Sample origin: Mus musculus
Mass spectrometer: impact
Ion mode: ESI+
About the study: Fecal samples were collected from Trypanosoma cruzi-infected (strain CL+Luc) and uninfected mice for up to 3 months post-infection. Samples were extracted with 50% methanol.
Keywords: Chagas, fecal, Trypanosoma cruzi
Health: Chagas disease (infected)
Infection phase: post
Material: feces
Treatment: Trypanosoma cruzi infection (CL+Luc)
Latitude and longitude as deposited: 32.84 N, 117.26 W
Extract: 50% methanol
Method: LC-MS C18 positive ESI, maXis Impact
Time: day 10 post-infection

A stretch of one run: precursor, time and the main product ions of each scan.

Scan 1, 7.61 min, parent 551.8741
ProductMz | 103.0827 | 117.0568 | 117.0967 | 133.0907 | 175.1359 | 184.0761 | 389.2188 | 447.2595 | 448.2528 | 505.3037 | 518.3480 | 518.8464 | 525.3494 | 525.8550 | 549.3451 | 550.3132
relative abundance | 269 | 392 | 355 | 259 | 697 | 465 | 561 | 694 | 309 | 302 | 448 | 345 | 999 | 697 | 325 | 385

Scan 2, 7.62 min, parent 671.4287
ProductMz | 117.0950 | 131.0743 | 175.1368 | 230.1238 | 247.1598 | 279.2341 | 297.2466 | 389.2565 | 635.4183 | 635.9179 | 636.4230 | 668.4067 | 669.4340 | 671.4273
relative abundance | 32 | 179 | 27 | 17 | 21 | 92 | 39 | 23 | 177 | 101 | 56 | 20 | 20 | 999

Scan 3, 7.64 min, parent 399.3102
ProductMz | 109.1056 | 123.0488 | 135.1238 | 149.1377 | 159.1232 | 163.1512 | 337.2070 | 338.2151 | 397.2278 | 399.3087
relative abundance | 35 | 40 | 39 | 57 | 32 | 32 | 130 | 34 | 54 | 999

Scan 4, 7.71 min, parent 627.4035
ProductMz | 87.0518 | 99.0856 | 103.0432 | 115.0795 | 117.0955 | 131.0750 | 157.1129 | 175.1360 | 233.1749 | 317.1812 | 335.1936 | 361.1894 | 419.2276 | 477.2678 | 535.3093 | 591.3908 | 591.8974 | 592.4028 | 598.4024 | 598.8967 | 599.4042 | 627.4023
relative abundance | 8 | 15 | 11 | 8 | 41 | 18 | 11 | 17 | 8 | 10 | 21 | 15 | 11 | 13 | 15 | 14 | 19 | 10 | 19 | 15 | 11 | 999

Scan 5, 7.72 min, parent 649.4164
ProductMz | 117.0954 | 131.0736 | 157.1089 | 175.1386 | 233.1800 | 313.1992 | 331.2108 | 335.2582 | 336.2613 | 347.1715 | 371.2426 | 389.2565 | 405.2089 | 447.2974 | 579.3275 | 613.4092 | 613.9005 | 620.4127 | 620.9077 | 637.3733 | 647.4354 | 649.4151
relative abundance | 51 | 17 | 13 | 21 | 16 | 12 | 11 | 168 | 27 | 15 | 12 | 13 | 11 | 11 | 15 | 25 | 13 | 30 | 12 | 34 | 19 | 999

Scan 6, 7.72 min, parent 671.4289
ProductMz | 87.0491 | 103.0448 | 117.0953 | 157.1244 | 175.1348 | 233.1762 | 333.1506 | 348.2934 | 389.2552 | 391.1997 | 449.2367 | 507.2785 | 565.3229 | 623.3513 | 635.3876 | 635.8813 | 635.9227 | 642.4225 | 642.9300 | 653.4180 | 669.3974 | 671.4286
relative abundance | 13 | 17 | 76 | 16 | 27 | 11 | 11 | 13 | 11 | 17 | 21 | 16 | 19 | 20 | 17 | 11 | 11 | 25 | 12 | 11 | 22 | 999

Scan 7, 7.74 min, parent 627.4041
ProductMz | 99.0842 | 103.0439 | 117.0958 | 157.1088 | 175.1370 | 233.1763 | 303.1477 | 313.1994 | 317.1792 | 331.2143 | 335.1895 | 361.1845 | 419.2243 | 477.2655 | 535.3101 | 591.3892 | 591.8879 | 593.3515 | 598.4019 | 598.8958 | 599.3981 | 627.4025
relative abundance | 13 | 9 | 42 | 10 | 19 | 9 | 10 | 10 | 9 | 7 | 11 | 18 | 19 | 21 | 14 | 13 | 14 | 13 | 19 | 8 | 8 | 999

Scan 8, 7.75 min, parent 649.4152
ProductMz | 103.0443 | 117.0950 | 131.0753 | 175.1385 | 313.2026 | 335.2600 | 336.2634 | 347.1671 | 389.2563 | 405.2101 | 447.3022 | 463.2548 | 471.3803 | 505.3323 | 591.3841 | 620.4182 | 620.9092 | 621.4125 | 637.3813 | 638.3799 | 647.4307 | 649.4163
relative abundance | 19 | 25 | 28 | 20 | 12 | 109 | 30 | 11 | 12 | 15 | 13 | 17 | 36 | 12 | 11 | 24 | 16 | 11 | 24 | 13 | 23 | 999

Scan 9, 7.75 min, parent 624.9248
ProductMz | 115.0798 | 117.0955 | 131.0734 | 157.1270 | 175.1351 | 233.1773 | 313.1990 | 361.1847 | 389.2506 | 419.2321 | 477.2689 | 535.3129 | 591.3926 | 591.9040 | 593.3507 | 598.3957 | 598.9015 | 621.4120 | 621.9208 | 622.0305 | 622.4246 | 623.0311
relative abundance | 192 | 686 | 297 | 199 | 418 | 212 | 285 | 391 | 329 | 228 | 392 | 352 | 427 | 329 | 278 | 306 | 243 | 583 | 295 | 999 | 203 | 271

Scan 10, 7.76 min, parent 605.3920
ProductMz | 99.0850 | 103.0454 | 108.0930 | 117.0943 | 165.0960 | 166.1002 | 175.1369 | 375.1964 | 433.2434 | 447.2948 | 471.3415 | 491.2830 | 547.3667 | 547.6981 | 549.3258 | 569.3768 | 569.8864 | 576.3832 | 576.8808 | 602.3844 | 603.3994 | 605.3898
relative abundance | 10 | 12 | 10 | 31 | 43 | 9 | 12 | 10 | 12 | 10 | 8 | 20 | 9 | 8 | 20 | 19 | 9 | 27 | 16 | 9 | 16 | 999

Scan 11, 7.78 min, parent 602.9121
ProductMz | 103.0430 | 117.0953 | 118.1011 | 131.0759 | 157.1080 | 157.1270 | 161.0851 | 165.0950 | 175.1375 | 317.1597 | 331.2191 | 375.2027 | 433.2463 | 491.2802 | 547.3602 | 549.3195 | 569.3765 | 569.8769 | 576.3881 | 576.8939 | 599.3994 | 599.9082
relative abundance | 438 | 824 | 350 | 356 | 371 | 389 | 502 | 789 | 698 | 421 | 356 | 999 | 421 | 421 | 356 | 386 | 438 | 383 | 617 | 482 | 590 | 579

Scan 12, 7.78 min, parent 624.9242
ProductMz | 87.0509 | 103.0446 | 117.0942 | 135.1197 | 175.1373 | 233.1799 | 279.2407 | 313.1974 | 361.1862 | 419.2285 | 477.2760 | 540.0134 | 591.3892 | 591.8987 | 593.3536 | 598.3873 | 621.4264 | 621.9129 | 622.0314 | 622.4227 | 623.0392 | 623.3652
relative abundance | 169 | 269 | 397 | 115 | 550 | 146 | 113 | 144 | 117 | 160 | 211 | 216 | 255 | 125 | 141 | 181 | 401 | 311 | 999 | 158 | 234 | 169

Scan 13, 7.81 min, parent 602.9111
ProductMz | 81.0363 | 103.0444 | 115.0801 | 117.0950 | 157.1266 | 161.0853 | 165.0935 | 175.1350 | 233.1774 | 313.2022 | 331.2186 | 375.2021 | 389.2557 | 491.2878 | 547.3602 | 549.3167 | 576.3832 | 576.8823 | 599.4199 | 599.8870
relative abundance | 343 | 498 | 266 | 999 | 312 | 350 | 704 | 487 | 270 | 315 | 312 | 312 | 449 | 354 | 266 | 315 | 760 | 382 | 624 | 266

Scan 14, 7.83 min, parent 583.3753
ProductMz | 117.0948 | 131.0751 | 145.0891 | 157.1255 | 175.1364 | 197.1258 | 233.1790 | 313.1983 | 339.2912 | 389.2206 | 447.2610 | 505.3009 | 528.0131 | 545.3723 | 554.3766 | 554.8769 | 555.3740 | 563.3335 | 583.3763
relative abundance | 17 | 10 | 12 | 13 | 17 | 10 | 11 | 13 | 13 | 35 | 23 | 19 | 20 | 12 | 34 | 29 | 16 | 15 | 999

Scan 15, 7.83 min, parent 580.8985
ProductMz | 115.0801 | 117.0578 | 117.0951 | 131.0753 | 331.1749 | 339.2895 | 389.2179 | 447.2599 | 547.3716 | 547.8605 | 554.3735 | 554.8735 | 558.0247 | 577.3698 | 578.3962 | 579.3436
relative abundance | 247 | 329 | 618 | 252 | 199 | 311 | 399 | 411 | 334 | 269 | 999 | 366 | 212 | 217 | 351 | 209

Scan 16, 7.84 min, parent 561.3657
ProductMz | 131.0724 | 133.0898 | 175.1349 | 525.3488 | 525.8527 | 526.3570 | 558.0176 | 558.3633 | 558.6960 | 559.0358 | 559.3481 | 559.3826 | 561.3614
relative abundance | 94 | 52 | 41 | 297 | 239 | 121 | 212 | 216 | 154 | 46 | 114 | 89 | 999

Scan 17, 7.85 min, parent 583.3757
ProductMz | 117.0973 | 131.0752 | 145.0904 | 175.1405 | 313.1807 | 339.2915 | 371.2346 | 389.2364 | 389.2506 | 390.2578 | 447.2579 | 547.3640 | 554.3760 | 554.8741 | 555.3762 | 558.3715 | 563.3453 | 583.3755
relative abundance | 15 | 12 | 17 | 21 | 12 | 12 | 11 | 20 | 23 | 10 | 21 | 12 | 49 | 29 | 24 | 10 | 20 | 999

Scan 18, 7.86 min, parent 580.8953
ProductMz | 99.0847 | 115.0807 | 117.0602 | 117.0953 | 145.0883 | 175.1365 | 233.1794 | 313.1991 | 331.2146 | 339.2915 | 389.2071 | 447.2584 | 505.2956 | 554.3713 | 554.8798 | 563.3365 | 577.3906 | 578.3971
relative abundance | 382 | 232 | 235 | 888 | 286 | 403 | 340 | 262 | 241 | 304 | 325 | 355 | 349 | 999 | 999 | 415 | 493 | 295

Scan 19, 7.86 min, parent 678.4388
ProductMz | 87.0485 | 103.0800 | 117.0965 | 131.0744 | 175.1371 | 233.1801 | 313.2010 | 521.2935 | 620.7356 | 642.4276 | 642.9174 | 675.4158 | 676.4395 | 678.4365
relative abundance | 14 | 16 | 47 | 69 | 45 | 30 | 15 | 15 | 16 | 89 | 33 | 31 | 36 | 999

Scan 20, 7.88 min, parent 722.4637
ProductMz | 99.0846 | 103.0438 | 115.0793 | 117.0951 | 131.0731 | 157.1065 | 157.1304 | 175.1379 | 177.1188 | 233.1781 | 313.1994 | 377.1793 | 435.2272 | 447.2902 | 493.2597 | 551.3041 | 609.3519 | 667.3904 | 686.4236 | 693.9673 | 720.5039 | 722.4635
relative abundance | 25 | 20 | 16 | 78 | 16 | 16 | 14 | 54 | 13 | 24 | 23 | 29 | 14 | 12 | 11 | 11 | 22 | 23 | 14 | 13 | 11 | 999

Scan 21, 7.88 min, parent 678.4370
ProductMz | 87.0501 | 103.0435 | 108.0894 | 117.0961 | 131.0732 | 133.0893 | 157.1098 | 157.1215 | 175.1366 | 233.1771 | 255.1569 | 313.2017 | 389.2469 | 405.2081 | 521.3000 | 579.3383 | 642.4272 | 642.9306 | 649.4269 | 649.9256 | 675.4155 | 678.4370
relative abundance | 24 | 16 | 17 | 39 | 42 | 15 | 16 | 21 | 42 | 26 | 16 | 13 | 20 | 26 | 16 | 12 | 30 | 19 | 19 | 20 | 15 | 999

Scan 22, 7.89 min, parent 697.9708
ProductMz | 87.0488 | 99.0851 | 103.0436 | 108.0879 | 117.0952 | 131.0730 | 157.1255 | 175.1380 | 233.1797 | 255.1602 | 313.2007 | 333.1550 | 371.2455 | 391.1998 | 449.2310 | 565.3115 | 664.4410 | 671.4418 | 681.3917 | 694.4571 | 694.9662 | 695.4949
relative abundance | 244 | 206 | 400 | 178 | 999 | 334 | 280 | 938 | 277 | 186 | 186 | 235 | 175 | 232 | 178 | 184 | 230 | 466 | 224 | 826 | 313 | 186

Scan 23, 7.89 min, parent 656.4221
ProductMz | 103.0809 | 117.0959 | 131.0743 | 133.0880 | 175.1357 | 233.1768 | 361.1793 | 403.2317 | 419.2266 | 535.3110 | 596.0594 | 596.3729 | 596.7360 | 620.4216 | 620.9147 | 621.4253 | 627.4142 | 627.9119 | 651.3892 | 653.3871 | 654.3835 | 656.4238
relative abundance | 11 | 50 | 47 | 12 | 49 | 19 | 12 | 12 | 16 | 12 | 13 | 11 | 16 | 39 | 23 | 13 | 13 | 12 | 13 | 12 | 10 | 999

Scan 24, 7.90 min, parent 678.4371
ProductMz | 99.0844 | 108.0901 | 115.0826 | 117.0949 | 131.0749 | 157.1072 | 175.1358 | 186.1274 | 233.1785 | 313.1981 | 347.1688 | 389.2539 | 447.3013 | 463.2520 | 521.2872 | 522.3002 | 579.3320 | 642.4269 | 642.9240 | 649.9421 | 675.4199 | 678.4362
relative abundance | 13 | 13 | 14 | 74 | 12 | 19 | 46 | 12 | 35 | 13 | 19 | 14 | 11 | 21 | 11 | 11 | 13 | 28 | 17 | 15 | 11 | 999

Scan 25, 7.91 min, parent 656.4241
ProductMz | 99.0851 | 115.0788 | 117.0951 | 131.0754 | 157.1082 | 175.1364 | 233.1778 | 361.1899 | 389.2542 | 419.2285 | 447.2896 | 477.2661 | 535.3093 | 593.3569 | 596.3890 | 620.4046 | 621.4175 | 627.4211 | 627.9197 | 628.4211 | 651.3928 | 656.4221
relative abundance | 10 | 9 | 52 | 14 | 8 | 40 | 16 | 12 | 16 | 9 | 11 | 26 | 12 | 12 | 14 | 16 | 16 | 14 | 12 | 9 | 10 | 999

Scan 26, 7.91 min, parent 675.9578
ProductMz | 87.0499 | 99.0862 | 103.0423 | 108.0909 | 115.0793 | 117.0953 | 131.0745 | 157.1259 | 175.1362 | 186.1285 | 233.1756 | 347.1670 | 405.2092 | 521.2932 | 579.3323 | 637.3702 | 642.4240 | 649.4323 | 649.9335 | 672.4459 | 672.9442 | 673.4494
relative abundance | 229 | 214 | 260 | 164 | 166 | 922 | 233 | 218 | 999 | 160 | 224 | 363 | 252 | 229 | 280 | 253 | 158 | 275 | 175 | 513 | 299 | 201

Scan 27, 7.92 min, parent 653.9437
ProductMz | 103.0441 | 108.0917 | 115.0799 | 117.0948 | 131.0748 | 157.1103 | 175.1370 | 233.1767 | 361.1806 | 389.2544 | 419.2258 | 447.2968 | 477.2638 | 535.3098 | 593.3495 | 620.4135 | 627.4213 | 627.9160 | 650.4200 | 650.9253 | 651.3974 | 652.3861
relative abundance | 318 | 173 | 166 | 999 | 250 | 222 | 658 | 182 | 244 | 272 | 224 | 224 | 210 | 246 | 178 | 346 | 247 | 173 | 195 | 175 | 319 | 210

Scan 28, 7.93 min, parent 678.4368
ProductMz | 87.0481 | 99.0853 | 103.0440 | 115.0794 | 117.0955 | 131.0730 | 175.1360 | 186.1270 | 233.1786 | 313.2006 | 331.2115 | 347.1693 | 389.2531 | 405.2154 | 463.2546 | 521.2990 | 579.3352 | 637.3706 | 649.4362 | 649.9385 | 675.4304 | 678.4371
relative abundance | 16 | 14 | 34 | 15 | 56 | 11 | 39 | 23 | 12 | 15 | 11 | 17 | 14 | 29 | 12 | 12 | 13 | 19 | 24 | 15 | 12 | 999

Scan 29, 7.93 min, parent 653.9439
ProductMz | 87.0489 | 115.0780 | 117.0951 | 147.0677 | 175.1387 | 186.1282 | 233.1801 | 313.2003 | 331.2081 | 361.1871 | 371.2395 | 419.2269 | 429.2791 | 477.2682 | 535.3151 | 593.3599 | 627.4196 | 627.9206 | 650.4363 | 650.9365 | 651.4022 | 652.3854
relative abundance | 311 | 337 | 999 | 383 | 912 | 381 | 515 | 402 | 320 | 428 | 311 | 571 | 260 | 575 | 367 | 480 | 688 | 562 | 629 | 259 | 504 | 365

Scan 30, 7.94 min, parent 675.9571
ProductMz | 103.0435 | 115.0809 | 117.0951 | 133.0903 | 137.1054 | 157.1094 | 175.1353 | 233.1794 | 255.1591 | 313.1976 | 331.2079 | 405.2133 | 521.3053 | 579.3394 | 637.3827 | 642.4268 | 649.4296 | 649.9326 | 672.4543 | 672.9477 | 673.4455 | 674.4105
relative abundance | 314 | 267 | 728 | 169 | 145 | 144 | 588 | 415 | 198 | 184 | 160 | 190 | 270 | 281 | 325 | 184 | 230 | 331 | 999 | 423 | 155 | 154

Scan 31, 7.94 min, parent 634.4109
ProductMz | 103.0445 | 115.0830 | 117.0952 | 157.1071 | 175.1347 | 186.1257 | 233.1815 | 255.1626 | 313.2031 | 317.1622 | 375.2000 | 376.2081 | 389.2561 | 447.2996 | 491.2768 | 545.3645 | 598.4025 | 598.9008 | 605.4019 | 605.9129 | 631.4355 | 634.4100
relative abundance | 21 | 11 | 41 | 10 | 34 | 15 | 12 | 10 | 10 | 13 | 13 | 10 | 17 | 17 | 14 | 10 | 32 | 12 | 21 | 21 | 14 | 999

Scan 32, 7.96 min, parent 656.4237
ProductMz | 87.0499 | 99.0841 | 103.0435 | 117.0955 | 131.0738 | 157.1083 | 175.1367 | 233.1790 | 313.2007 | 361.1827 | 389.2528 | 419.2279 | 447.3000 | 477.2737 | 535.3128 | 593.3489 | 620.9103 | 627.4226 | 627.9181 | 651.3948 | 652.3972 | 656.4247
relative abundance | 9 | 11 | 23 | 36 | 10 | 21 | 32 | 12 | 15 | 24 | 20 | 12 | 15 | 12 | 14 | 20 | 8 | 19 | 24 | 30 | 8 | 999

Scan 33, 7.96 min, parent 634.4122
ProductMz | 87.0511 | 103.0453 | 117.0959 | 131.0757 | 157.1270 | 175.1369 | 255.1585 | 313.2062 | 331.2106 | 371.2432 | 375.2043 | 389.2479 | 433.2431 | 491.2852 | 505.3390 | 549.3269 | 598.4022 | 598.8981 | 605.4114 | 607.3641 | 631.3978 | 634.4112
relative abundance | 11 | 13 | 42 | 14 | 22 | 39 | 10 | 15 | 12 | 11 | 18 | 13 | 16 | 20 | 12 | 18 | 13 | 10 | 19 | 18 | 10 | 999

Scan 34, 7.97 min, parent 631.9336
ProductMz | 103.0434 | 108.0916 | 115.0807 | 117.0958 | 131.0738 | 157.1260 | 175.1378 | 233.1738 | 313.2018 | 317.1595 | 331.2125 | 375.2000 | 389.2483 | 433.2446 | 447.3015 | 491.2788 | 545.3651 | 549.3292 | 605.3972 | 607.3885 | 628.4178 | 628.9209
relative abundance | 241 | 371 | 205 | 999 | 246 | 239 | 881 | 200 | 238 | 224 | 253 | 333 | 284 | 428 | 267 | 368 | 232 | 331 | 399 | 220 | 520 | 246

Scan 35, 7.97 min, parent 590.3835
ProductMz | 81.0370 | 117.0957 | 131.0755 | 175.1407 | 313.1984 | 343.1697 | 389.2542 | 403.2346 | 411.3551 | 447.2907 | 505.3435 | 532.6859 | 554.2811 | 554.3729 | 554.8735 | 555.3719 | 563.3818 | 587.3743 | 587.6971 | 588.3994 | 590.3846
relative abundance | 29 | 121 | 136 | 33 | 31 | 36 | 42 | 52 | 37 | 35 | 36 | 29 | 31 | 383 | 331 | 140 | 32 | 30 | 30 | 27 | 999

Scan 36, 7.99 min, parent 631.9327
ProductMz | 87.0486 | 103.0457 | 115.0797 | 117.0965 | 157.1272 | 161.0863 | 175.1389 | 233.1768 | 255.1593 | 313.1982 | 317.1621 | 375.2040 | 389.2431 | 433.2500 | 549.3255 | 576.7193 | 598.9044 | 605.4082 | 605.9092 | 628.4149 | 628.9263 | 630.3750
relative abundance | 269 | 415 | 259 | 999 | 436 | 206 | 646 | 298 | 206 | 229 | 286 | 259 | 221 | 271 | 425 | 244 | 198 | 375 | 259 | 502 | 467 | 215

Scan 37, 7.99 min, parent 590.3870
ProductMz | 103.0808 | 115.0803 | 117.0956 | 131.0770 | 175.1406 | 331.2150 | 389.2518 | 390.2572 | 412.3681 | 447.2953 | 532.6855 | 533.0139 | 533.3619 | 554.3032 | 554.3717 | 554.8138 | 554.8734 | 555.3797 | 555.8768 | 569.3316 | 587.3868 | 590.3848
relative abundance | 26 | 34 | 62 | 74 | 38 | 36 | 39 | 28 | 29 | 28 | 39 | 50 | 37 | 26 | 385 | 27 | 175 | 127 | 28 | 31 | 32 | 999

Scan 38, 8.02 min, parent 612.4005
ProductMz | 117.0952 | 131.0755 | 175.1380 | 184.0805 | 233.1779 | 255.1643 | 279.2337 | 331.1693 | 331.2122 | 389.2148 | 389.2590 | 390.2195 | 447.2592 | 505.2993 | 552.3860 | 563.3437 | 564.3485 | 576.3929 | 583.4005 | 583.8969 | 584.4005 | 612.3988
relative abundance | 54 | 23 | 57 | 17 | 19 | 13 | 36 | 13 | 20 | 17 | 17 | 14 | 13 | 17 | 14 | 14 | 14 | 14 | 41 | 27 | 17 | 999

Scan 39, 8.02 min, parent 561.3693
ProductMz | 117.0952 | 145.0915 | 175.1366 | 313.2009 | 331.2147 | 389.2564 | 505.3355 | 525.2891 | 525.3536 | 525.8589 | 526.3656 | 558.3683 | 559.3818 | 561.3649
relative abundance | 76 | 71 | 69 | 77 | 54 | 94 | 71 | 69 | 347 | 246 | 101 | 59 | 814 | 999

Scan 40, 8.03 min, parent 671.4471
ProductMz | 99.0859 | 103.0438 | 108.0922 | 117.0954 | 131.0733 | 133.0891 | 175.1398 | 233.1740 | 389.2497 | 611.4107 | 634.4108 | 634.9178 | 635.4109 | 637.3937 | 667.9100 | 668.3074 | 669.4349 | 671.4422
relative abundance | 57 | 68 | 51 | 155 | 214 | 73 | 125 | 78 | 67 | 50 | 269 | 173 | 79 | 64 | 92 | 51 | 53 | 999

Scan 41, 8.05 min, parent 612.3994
ProductMz | 99.0854 | 117.0599 | 117.0953 | 157.1097 | 175.1014 | 175.1379 | 233.1795 | 297.2464 | 313.2027 | 331.2092 | 335.1747 | 371.2479 | 389.2170 | 389.2513 | 447.2569 | 505.3059 | 563.3390 | 564.3403 | 583.4028 | 583.8958 | 609.6967 | 612.3985
relative abundance | 21 | 14 | 30 | 11 | 18 | 21 | 10 | 10 | 10 | 10 | 14 | 12 | 22 | 15 | 28 | 15 | 23 | 11 | 44 | 19 | 11 | 999

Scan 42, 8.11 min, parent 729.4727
ProductMz | 103.0438 | 108.0909 | 117.0949 | 157.1077 | 157.1271 | 175.1369 | 186.1285 | 233.1774 | 313.2033 | 389.2483 | 391.1951 | 429.2848 | 447.2890 | 449.2393 | 487.3150 | 507.2824 | 565.3168 | 623.3627 | 681.4065 | 682.4017 | 700.4669 | 729.4721
relative abundance | 16 | 12 | 66 | 22 | 20 | 39 | 29 | 17 | 15 | 15 | 25 | 14 | 20 | 20 | 12 | 18 | 14 | 18 | 19 | 15 | 15 | 999

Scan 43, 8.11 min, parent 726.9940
ProductMz | 99.0868 | 115.0792 | 117.0953 | 131.0748 | 157.1081 | 157.1262 | 175.1377 | 186.1287 | 233.1779 | 313.1980 | 389.2495 | 391.1988 | 449.2354 | 507.2822 | 565.3217 | 623.3703 | 681.4009 | 722.9742 | 723.4819 | 723.9880 | 724.4833 | 725.4716
relative abundance | 339 | 242 | 856 | 236 | 354 | 250 | 692 | 272 | 329 | 232 | 298 | 214 | 212 | 318 | 319 | 284 | 319 | 290 | 999 | 443 | 272 | 201

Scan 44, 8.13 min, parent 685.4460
ProductMz | 103.0442 | 117.0959 | 118.0971 | 131.0739 | 147.0692 | 157.1082 | 157.1275 | 175.1372 | 186.1282 | 233.1779 | 313.2015 | 361.1944 | 371.2459 | 389.2518 | 419.2253 | 447.2996 | 477.2637 | 535.3101 | 593.3523 | 651.3884 | 656.4399 | 685.4461
relative abundance | 13 | 51 | 10 | 13 | 13 | 16 | 9 | 31 | 12 | 25 | 15 | 10 | 12 | 21 | 21 | 17 | 24 | 20 | 32 | 21 | 16 | 999

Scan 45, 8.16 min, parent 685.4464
ProductMz | 87.0509 | 99.0867 | 103.0419 | 117.0954 | 131.0745 | 157.1091 | 175.1376 | 186.1275 | 233.1793 | 331.2113 | 361.1880 | 389.2532 | 419.2307 | 447.2907 | 477.2682 | 505.3318 | 535.3149 | 593.3525 | 651.3910 | 656.4413 | 656.9443 | 685.4456
relative abundance | 12 | 11 | 13 | 47 | 11 | 11 | 38 | 17 | 22 | 13 | 23 | 25 | 22 | 18 | 23 | 11 | 25 | 30 | 24 | 13 | 13 | 999

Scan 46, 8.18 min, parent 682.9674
ProductMz | 99.0850 | 103.0429 | 115.0812 | 117.0942 | 133.0893 | 157.1246 | 175.1373 | 205.1107 | 233.1764 | 313.2044 | 331.2113 | 361.1839 | 371.2390 | 419.2269 | 477.2738 | 535.3049 | 651.3922 | 656.9344 | 678.9601 | 679.4600 | 679.9544 | 680.4634
relative abundance | 152 | 177 | 175 | 573 | 129 | 147 | 375 | 125 | 318 | 162 | 126 | 197 | 144 | 184 | 242 | 210 | 132 | 122 | 179 | 999 | 506 | 232

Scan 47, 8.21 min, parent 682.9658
ProductMz | 103.0420 | 108.0915 | 115.0793 | 117.0944 | 131.0752 | 157.1080 | 172.0919 | 175.1362 | 233.1780 | 447.2968 | 477.2607 | 487.3146 | 535.3055 | 563.3743 | 651.3919 | 656.9407 | 678.9644 | 679.4574 | 679.9562 | 680.4292 | 680.4565 | 681.4259
relative abundance | 162 | 145 | 197 | 544 | 205 | 256 | 154 | 421 | 182 | 162 | 147 | 170 | 156 | 137 | 178 | 136 | 207 | 999 | 518 | 154 | 192 | 171

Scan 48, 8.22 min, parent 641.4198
ProductMz | 99.0853 | 115.0799 | 117.0958 | 131.0699 | 133.0895 | 157.1255 | 175.1386 | 233.1734 | 255.1641 | 389.2240 | 389.2568 | 447.2653 | 505.3359 | 563.3434 | 581.3892 | 581.7153 | 586.0568 | 612.4160 | 612.9091 | 613.9196 | 621.3904 | 641.4186
relative abundance | 18 | 29 | 73 | 16 | 22 | 21 | 34 | 25 | 18 | 20 | 24 | 31 | 18 | 16 | 32 | 24 | 28 | 50 | 24 | 17 | 18 | 999

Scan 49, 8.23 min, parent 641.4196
ProductMz | 87.0498 | 99.0858 | 117.0587 | 117.0949 | 157.1063 | 175.1381 | 233.1763 | 313.2032 | 331.1745 | 389.2151 | 389.2556 | 447.2536 | 505.3087 | 563.3383 | 581.3782 | 581.7308 | 586.0449 | 612.4204 | 612.9103 | 613.4178 | 621.3778 | 641.4177
relative abundance | 15 | 20 | 18 | 76 | 15 | 44 | 25 | 17 | 17 | 26 | 26 | 24 | 15 | 24 | 31 | 18 | 15 | 36 | 38 | 25 | 19 | 999

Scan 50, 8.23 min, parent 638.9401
ProductMz | 87.0505 | 99.0843 | 108.0879 | 117.0967 | 157.1097 | 175.1012 | 175.1340 | 233.1760 | 331.2232 | 389.2179 | 389.2527 | 447.2885 | 505.2933 | 505.3331 | 563.3483 | 612.4131 | 612.9112 | 621.3892 | 635.4074 | 635.7277 | 635.9199 | 637.3706
relative abundance | 192 | 384 | 243 | 663 | 182 | 177 | 294 | 177 | 194 | 406 | 355 | 336 | 416 | 211 | 359 | 999 | 444 | 184 | 579 | 294 | 215 | 220

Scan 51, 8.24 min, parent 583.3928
ProductMz | 115.0793 | 117.0955 | 175.1351 | 233.1790 | 313.1971 | 371.2429 | 389.2484 | 397.3764 | 447.2933 | 455.2664 | 484.2924 | 505.3424 | 506.3362 | 513.3148 | 539.3024 | 564.3883 | 581.6730 | 581.7092 | 583.3950
relative abundance | 65 | 198 | 77 | 52 | 83 | 53 | 88 | 63 | 112 | 39 | 57 | 55 | 44 | 39 | 51 | 38 | 41 | 49 | 999

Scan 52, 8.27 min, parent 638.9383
ProductMz | 99.0872 | 108.0915 | 117.0595 | 117.0950 | 157.1275 | 175.1375 | 186.1286 | 233.1771 | 331.1714 | 389.2179 | 389.2518 | 447.2618 | 581.2428 | 581.3818 | 612.4117 | 612.9108 | 621.3853 | 635.4280 | 635.7407 | 635.9370 | 636.0709 | 637.3032
relative abundance | 344 | 344 | 289 | 999 | 342 | 851 | 352 | 468 | 361 | 495 | 512 | 347 | 667 | 420 | 822 | 417 | 439 | 948 | 667 | 449 | 352 | 376

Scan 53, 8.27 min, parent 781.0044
ProductMz | 87.0498 | 99.0847 | 103.0437 | 115.0826 | 117.0952 | 157.1090 | 175.1357 | 186.1271 | 215.1496 | 233.1787 | 313.1997 | 331.2102 | 377.1818 | 389.2504 | 435.2185 | 447.2945 | 609.3502 | 667.3904 | 725.4385 | 778.8777 | 779.2055 | 781.0070
relative abundance | 27 | 28 | 29 | 20 | 97 | 36 | 68 | 28 | 19 | 35 | 21 | 19 | 17 | 35 | 18 | 22 | 19 | 20 | 28 | 33 | 65 | 999

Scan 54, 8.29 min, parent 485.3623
ProductMz | 483.3793 | 485.3607
relative abundance | 196 | 999

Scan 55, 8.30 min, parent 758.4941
ProductMz | 87.0489 | 99.0853 | 103.0442 | 117.0956 | 157.1088 | 157.1259 | 158.0785 | 175.1370 | 186.1289 | 233.1789 | 333.1539 | 389.2519 | 391.1956 | 447.2937 | 449.2388 | 505.3326 | 507.2798 | 565.3215 | 623.3703 | 681.4029 | 739.4391 | 758.4926
relative abundance | 20 | 32 | 24 | 96 | 35 | 36 | 31 | 48 | 38 | 39 | 19 | 35 | 21 | 30 | 20 | 23 | 25 | 25 | 25 | 31 | 24 | 999

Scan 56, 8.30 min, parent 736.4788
ProductMz | 99.0858 | 103.0433 | 115.0803 | 117.0956 | 157.1074 | 157.1263 | 175.1378 | 186.1276 | 233.1777 | 313.2030 | 337.2777 | 347.1710 | 389.2534 | 405.2157 | 447.2953 | 463.2515 | 505.3387 | 563.3776 | 579.3356 | 695.4194 | 707.4824 | 736.4794
relative abundance | 28 | 22 | 26 | 71 | 16 | 27 | 65 | 17 | 25 | 21 | 20 | 18 | 31 | 20 | 40 | 18 | 16 | 19 | 24 | 35 | 18 | 999

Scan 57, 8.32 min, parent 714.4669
ProductMz | 103.0433 | 115.0810 | 117.0951 | 157.1232 | 175.1370 | 186.1264 | 233.1766 | 255.1639 | 313.1984 | 361.1846 | 389.2508 | 419.2249 | 447.2944 | 477.2679 | 505.3354 | 535.3145 | 563.3774 | 651.3916 | 685.4572 | 709.4313 | 710.4450 | 714.4670
relative abundance | 15 | 16 | 58 | 13 | 40 | 15 | 15 | 13 | 13 | 13 | 22 | 16 | 20 | 22 | 16 | 20 | 12 | 22 | 14 | 22 | 14 | 999

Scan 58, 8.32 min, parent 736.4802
ProductMz | 81.0385 | 87.0491 | 99.0847 | 103.0439 | 115.0792 | 117.0957 | 157.1064 | 157.1238 | 175.1373 | 186.1271 | 233.1791 | 337.2737 | 347.1742 | 371.2444 | 389.2542 | 447.2953 | 463.2545 | 521.2922 | 579.3355 | 637.3782 | 695.4274 | 736.4792
relative abundance | 19 | 22 | 17 | 34 | 17 | 70 | 34 | 20 | 64 | 34 | 36 | 22 | 17 | 18 | 43 | 31 | 19 | 17 | 31 | 22 | 40 | 999

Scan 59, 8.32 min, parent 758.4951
ProductMz | 103.0442 | 115.0806 | 117.0952 | 157.1055 | 157.1244 | 175.1348 | 186.1281 | 207.1273 | 233.1800 | 313.2031 | 389.2491 | 391.1955 | 447.2923 | 449.2300 | 505.3339 | 507.2821 | 563.3776 | 623.3622 | 681.3952 | 739.4382 | 756.4892 | 758.4917
relative abundance | 26 | 20 | 88 | 26 | 24 | 65 | 28 | 17 | 38 | 20 | 33 | 15 | 35 | 20 | 26 | 17 | 22 | 18 | 31 | 29 | 15 | 999

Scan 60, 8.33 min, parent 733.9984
ProductMz | 87.0499 | 99.0856 | 103.0440 | 115.0801 | 117.0952 | 157.1087 | 157.1283 | 163.1010 | 175.1363 | 186.1278 | 233.1766 | 306.2829 | 331.2119 | 389.2549 | 405.2104 | 447.2920 | 505.3377 | 579.3398 | 637.3687 | 695.4182 | 730.4918 | 730.9888
relative abundance | 235 | 194 | 206 | 241 | 999 | 177 | 227 | 152 | 835 | 179 | 485 | 265 | 153 | 289 | 188 | 338 | 199 | 258 | 197 | 233 | 772 | 295

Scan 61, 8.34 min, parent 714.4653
ProductMz | 99.0843 | 103.0444 | 115.0797 | 117.0958 | 157.1059 | 157.1262 | 175.1366 | 186.1273 | 215.1551 | 233.1770 | 313.1974 | 361.1868 | 389.2541 | 419.2257 | 447.2943 | 477.2702 | 535.3148 | 593.3491 | 651.3915 | 652.4044 | 709.4326 | 714.4651
relative abundance | 13 | 24 | 17 | 75 | 23 | 18 | 25 | 17 | 13 | 26 | 13 | 17 | 33 | 22 | 24 | 24 | 19 | 25 | 33 | 14 | 23 | 999

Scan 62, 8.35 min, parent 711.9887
ProductMz | 99.0861 | 117.0963 | 157.1293 | 175.1356 | 186.1284 | 205.1107 | 233.1773 | 291.2200 | 313.1971 | 361.1882 | 371.2434 | 389.2557 | 419.2253 | 447.2919 | 477.2647 | 535.3082 | 593.3527 | 651.3991 | 708.4743 | 708.9807 | 709.1270 | 709.4440
relative abundance | 292 | 999 | 255 | 664 | 484 | 210 | 374 | 206 | 255 | 356 | 226 | 331 | 276 | 276 | 457 | 248 | 296 | 281 | 589 | 205 | 423 | 388

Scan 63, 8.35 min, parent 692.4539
ProductMz | 99.0859 | 103.0443 | 108.0904 | 115.0793 | 117.0955 | 157.1234 | 161.0863 | 175.1363 | 186.1259 | 233.1799 | 371.2423 | 389.2509 | 433.2437 | 447.2908 | 491.2820 | 505.3312 | 549.3254 | 607.3731 | 663.4550 | 665.4054 | 689.4394 | 692.4527
relative abundance | 16 | 17 | 18 | 25 | 61 | 17 | 17 | 45 | 26 | 28 | 13 | 28 | 23 | 24 | 34 | 14 | 24 | 18 | 18 | 21 | 20 | 999
